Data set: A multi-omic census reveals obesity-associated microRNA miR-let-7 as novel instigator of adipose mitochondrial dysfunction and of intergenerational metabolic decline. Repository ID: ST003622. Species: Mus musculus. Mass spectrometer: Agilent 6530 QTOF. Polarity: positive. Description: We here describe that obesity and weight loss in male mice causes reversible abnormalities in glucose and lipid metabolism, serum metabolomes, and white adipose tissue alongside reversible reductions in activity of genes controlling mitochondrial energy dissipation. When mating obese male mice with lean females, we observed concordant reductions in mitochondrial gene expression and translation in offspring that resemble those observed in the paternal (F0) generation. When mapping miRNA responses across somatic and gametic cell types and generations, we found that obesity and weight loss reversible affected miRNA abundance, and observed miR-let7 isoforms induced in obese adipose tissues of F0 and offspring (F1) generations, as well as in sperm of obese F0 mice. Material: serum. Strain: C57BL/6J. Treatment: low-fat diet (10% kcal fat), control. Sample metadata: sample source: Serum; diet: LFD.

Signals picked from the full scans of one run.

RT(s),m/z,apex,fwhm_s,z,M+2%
481,434.336,2.8e3,7,1,-
481,195.124,9.8e2,5,-,-
481,810.564,8.7e2,4,-,-
481,748.409,7.9e2,5,-,-
481,144.982,3.8e3,3,-,-
481,57.071,1.8e3,7,-,-
481,121.138,1.8e3,7,-,-
481,391.283,1.4e3,7,-,-
481,894.489,8.6e2,3,-,-
481,637.469,7.8e2,7,2,-
481,834.459,7.3e2,3,-,-
481,634.450,7.2e2,10,-,-
481,114.067,2.1e3,7,-,-
481,663.453,1.9e3,16,1,-
481,130.161,1.5e3,2,-,-
481,294.181,1.4e3,5,-,-
481,350.323,1.3e3,2,1,-
481,722.514,1.1e3,3,1,-
481,458.283,1.0e3,3,-,-
481,556.440,8.8e2,4,-,-
481,438.372,8.3e2,6,-,-
481,659.475,7.0e2,5,-,-
482,158.154,2.4e3,2,-,-
482,184.986,1.6e3,4,-,-
482,405.293,1.3e3,6,-,-
482,766.530,1.1e3,13,-,-
482,394.351,1.0e3,8,-,-
482,448.350,9.6e2,8,-,-
482,167.035,8.9e2,7,-,-
482,333.295,8.1e2,3,-,-
482,480.235,2.1e3,8,-,-
482,195.120,1.2e3,4,-,-
482,128.151,1.1e3,5,-,-
482,722.498,1.0e3,9,-,-
483,471.270,7.4e2,9,-,-
483,239.151,7.1e2,5,-,-
484,860.611,3.0e3,3,-,-
484,429.307,1.2e3,6,-,-
485,678.469,8.5e2,6,-,-
485,271.152,7.0e2,5,-,-
485,146.978,7.5e2,7,-,-
486,485.189,1.4e3,4,-,-
486,136.046,8.2e2,3,-,-
487,121.140,9.4e2,6,-,-
487,383.199,7.9e2,5,-,-
488,447.340,1.6e3,3,-,-
488,399.304,8.7e2,5,-,-
488,122.053,1.7e3,6,-,-
488,64.103,9.8e2,6,-,-
489,261.131,1.2e3,10,-,-
489,362.922,2.5e3,3,-,-
489,1042.785,1.1e3,4,-,-
490,355.278,1.7e3,11,-,-
490,974.797,1.1e3,6,-,-
490,634.871,2.0e3,5,-,-
490,838.829,1.4e3,5,-,-
490,770.841,1.3e3,6,-,-
490,906.815,1.2e3,5,-,-
490,447.335,1.1e3,3,-,-
490,457.288,1.0e3,6,-,-
490,430.911,3.2e3,5,-,-
490,899.432,2.5e3,6,1,-
490,566.883,2.4e3,5,-,-
490,216.920,1.2e3,7,-,-
490,997.683,1.2e3,8,-,-
490,983.716,7.6e2,3,-,-
491,498.896,2.5e3,5,-,-
491,485.186,1.8e3,8,-,-
491,702.856,1.7e3,5,-,-
491,135.002,1.1e3,6,-,-
491,509.280,1.1e3,8,-,-
491,983.696,9.2e2,2,1,30
491,488.867,7.1e2,7,-,-
491,294.937,2.4e3,5,-,-
491,583.871,9.6e2,2,-,-
491,941.698,9.0e2,7,-,-
491,427.243,1.9e3,5,-,-
491,515.883,1.3e3,1,-,-
491,305.154,1.0e3,4,-,-
491,651.857,9.2e2,3,-,-
492,379.911,1.4e3,2,-,-
492,464.890,8.1e2,2,-,-
492,352.336,7.0e2,5,-,-
492,227.123,2.6e3,10,1,-
492,311.926,1.6e3,3,-,-
492,549.864,1.1e3,1,-,-
492,443.308,3.1e3,12,1,-
492,175.953,2.9e3,3,-,-
492,413.893,1.6e3,2,-,-
492,328.919,1.3e3,2,-,-
492,771.478,8.9e2,5,1,-
492,309.129,7.6e2,4,-,-
493,260.931,2.9e3,2,-,-
493,277.920,2.8e3,1,-,-
493,181.947,2.3e3,2,-,-
493,331.096,9.9e2,3,-,-
493,266.926,9.1e2,2,-,-
493,620.414,7.9e2,2,-,-
493,247.883,2.1e3,1,-,-
493,420.850,7.8e2,1,-,-
493,727.459,7.8e2,7,-,-
493,162.905,3.8e3,2,1,-
493,685.429,1.3e3,12,1,-
493,575.407,1.2e3,2,-,-
493,619.429,9.4e2,3,-,-
494,261.128,2.6e3,3,-,-
494,165.924,2.0e3,1,-,-
494,455.303,1.9e3,11,-,-
494,233.910,1.6e3,1,-,-
494,485.190,1.3e3,2,-,-
494,173.075,1.2e3,4,-,-
494,531.378,1.1e3,2,-,-
494,282.073,8.1e2,1,-,-
494,252.989,7.8e2,2,-,-
494,82.945,3.1e3,1,-,-
494,399.300,2.0e3,9,-,-
494,173.078,8.8e2,3,-,-
495,379.111,3.3e3,2,-,-
495,352.893,2.7e3,2,-,-
495,420.882,2.0e3,1,-,-
495,901.406,1.7e3,2,1,-
495,104.107,1.6e3,5,-,-
495,487.356,1.3e3,4,-,-
495,135.002,1.3e3,3,-,-
495,447.096,2.5e3,1,-,-
495,194.116,1.7e3,2,-,-
495,692.833,1.7e3,2,-,-
495,411.113,1.7e3,1,-,-
495,760.814,1.5e3,2,-,-
495,488.869,1.3e3,2,-,-
495,896.786,1.2e3,1,-,-
495,901.427,1.2e3,4,-,-
495,479.101,9.9e2,3,-,-
495,828.800,9.6e2,1,-,-
495,118.121,7.2e2,3,-,-
495,105.042,9.8e2,6,-,-
496,547.090,1.2e3,2,-,-
496,975.815,8.7e2,4,-,-
497,1043.801,1.0e3,2,-,-
497,609.286,8.7e2,2,-,-
497,990.793,8.1e2,2,1,-
497,215.126,3.3e3,3,-,-
497,355.154,1.4e3,2,-,-
497,771.854,1.1e3,3,-,-
497,839.843,1.1e3,2,-,-
497,355.280,1.0e3,4,-,-
497,499.908,9.4e2,4,-,-
497,567.894,9.0e2,5,-,-
497,650.851,1.0e3,4,-,-
497,106.952,8.1e2,11,-,-
498,561.108,3.7e3,3,1,-
498,629.096,2.6e3,3,1,-
498,765.072,1.5e3,4,1,-
498,194.120,1.3e3,4,-,-
498,514.875,1.3e3,7,-,-
498,833.055,1.2e3,4,1,-
498,718.838,9.9e2,2,-,-
498,697.082,1.9e3,3,1,-
498,833.066,1.3e3,4,1,-
498,691.310,1.0e3,2,-,-
498,922.801,9.7e2,7,1,-
498,378.901,1.6e3,6,-,-
498,901.046,1.1e3,4,-,-
498,227.958,1.1e3,4,-,-
498,1037.018,1.1e3,4,-,-
498,969.031,1.0e3,4,-,-
498,786.826,9.7e2,5,-,-
499,242.926,3.3e3,6,-,-
499,759.280,8.3e2,3,-,-
499,446.888,1.5e3,8,-,-
499,718.845,7.8e2,1,-,-
499,399.181,2.1e3,2,-,-
499,535.157,7.9e2,2,-,-
500,339.159,1.8e3,2,-,-
500,273.169,1.6e3,4,-,-
500,145.987,1.3e3,4,-,-
500,482.403,1.0e3,3,-,-
500,293.177,9.3e2,4,-,-
500,443.206,1.4e3,3,-,-
500,387.133,9.9e2,2,-,-
500,394.353,7.9e2,4,-,-
500,440.152,7.8e2,2,-,-
500,779.089,7.2e2,3,-,-
501,507.138,2.4e3,2,1,-
501,575.125,2.0e3,2,-,-
501,149.129,1.5e3,6,-,-
501,336.311,1.3e3,2,-,-
501,443.315,1.3e3,3,-,-
501,582.861,1.1e3,8,-,-
501,178.121,1.0e3,5,-,-
501,310.913,8.9e2,8,-,-
501,182.191,2.7e3,2,-,-
501,59.062,1.6e3,2,-,-
501,434.198,1.2e3,2,-,-
501,460.292,1.1e3,2,-,-
501,643.112,9.9e2,3,-,-
501,380.337,8.1e2,3,-,-
501,438.379,7.5e2,4,-,-
501,246.242,7.2e2,2,-,-
501,158.153,7.2e2,10,-,-
